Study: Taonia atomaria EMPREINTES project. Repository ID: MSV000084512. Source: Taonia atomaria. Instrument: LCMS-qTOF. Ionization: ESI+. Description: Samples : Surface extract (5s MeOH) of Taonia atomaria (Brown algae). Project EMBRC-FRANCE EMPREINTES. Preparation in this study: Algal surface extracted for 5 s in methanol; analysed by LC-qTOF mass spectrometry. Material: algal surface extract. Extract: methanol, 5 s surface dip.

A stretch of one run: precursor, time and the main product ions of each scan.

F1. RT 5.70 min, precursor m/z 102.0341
(45.0386) 27
(57.0729) 110
(59.0523) 326
(60.0477) 999
(61.0333) 36
(71.0315) 37
(73.0657) 40
(80.0361) 64
(88.0243) 54
(97.0085) 76
(100.0773) 199

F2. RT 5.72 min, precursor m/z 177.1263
(56.9684) 39
(59.0525) 31
(63.0050) 55
(72.9885) 44
(78.9987) 293
(88.9825) 40
(97.0083) 999
(106.9921) 731
(116.9759) 389
(120.0236) 21
(125.0021) 433
(130.0071) 49
(134.9860) 31
(143.0124) 22
(148.0175) 74
(152.9961) 44
(158.0019) 24

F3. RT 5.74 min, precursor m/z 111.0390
(55.0591) 149
(56.9681) 999
(67.0574) 206
(69.0726) 199
(71.0637) 134
(82.0731) 65
(87.0056) 462
(92.9860) 100
(95.0592) 119
(96.0102) 848
(97.0296) 239
(105.0135) 128
(109.0994) 72

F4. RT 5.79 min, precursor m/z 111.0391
(56.9688) 708
(67.0566) 386
(70.0423) 146
(87.0051) 754
(88.0235) 263
(90.9498) 90
(96.0098) 999
(97.0289) 164
(108.9586) 234

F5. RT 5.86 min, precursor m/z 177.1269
(56.9684) 40
(59.0526) 103
(63.0051) 63
(72.9884) 34
(78.9986) 276
(88.9822) 39
(97.0083) 999
(106.9921) 697
(116.9758) 382
(125.0019) 434
(130.0070) 53
(131.0848) 33
(134.9860) 30
(148.0171) 66
(152.9959) 36
(158.0014) 26
(162.1022) 32
(177.1257) 33

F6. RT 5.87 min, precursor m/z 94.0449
(53.0427) 920
(56.9682) 999
(67.0563) 171
(77.0404) 501
(78.9976) 71
(80.0365) 533
(81.0352) 289
(83.8700) 63
(89.0409) 261

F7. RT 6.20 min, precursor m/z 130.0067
(56.9683) 63
(57.0736) 102
(68.9963) 39
(78.0005) 77
(79.0200) 24
(87.0053) 618
(88.0240) 55
(94.0139) 33
(96.0102) 999
(97.0294) 220
(104.0083) 26
(105.0150) 199
(108.9590) 72
(110.0195) 21
(111.9680) 31
(113.9633) 346
(122.0187) 124
(126.9680) 49

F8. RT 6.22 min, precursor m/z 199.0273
(63.0050) 30
(72.9883) 27
(78.9986) 126
(97.0084) 565
(106.9920) 999
(116.9758) 556
(125.0021) 533
(134.9858) 42
(143.0125) 27
(148.0181) 41
(152.9967) 47
(158.0015) 273
(176.0123) 185

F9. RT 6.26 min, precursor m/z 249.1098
(59.0526) 80
(84.9608) 90
(105.0337) 74
(130.0071) 78
(138.9904) 101
(148.0174) 112
(163.0172) 81
(166.9575) 168
(174.9834) 197
(179.0121) 97
(184.9676) 999
(186.9634) 139
(202.9780) 130
(203.0294) 86
(204.9742) 87
(211.0161) 119
(226.0437) 124
(229.0275) 260

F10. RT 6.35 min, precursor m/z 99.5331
(55.0590) 55
(56.9684) 443
(59.0525) 390
(60.0478) 999
(61.0524) 41
(74.0978) 40
(75.0470) 22
(81.0710) 33
(83.0866) 38
(97.0080) 107
(97.0285) 22

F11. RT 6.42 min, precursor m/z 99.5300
(55.0581) 46
(56.9685) 564
(59.0526) 313
(60.0477) 999
(74.0981) 37
(80.9753) 28
(82.0662) 30
(97.0089) 125

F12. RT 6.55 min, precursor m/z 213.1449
(84.9608) 999
(88.0151) 77
(102.9701) 113
(104.0090) 59
(120.9802) 174
(122.0181) 189
(125.9858) 170
(128.9498) 57
(131.0620) 53
(132.0024) 374
(138.9903) 639
(143.9956) 79
(150.0130) 786
(157.0012) 58
(158.0763) 114
(162.0061) 258
(167.0819) 143
(167.9494) 63
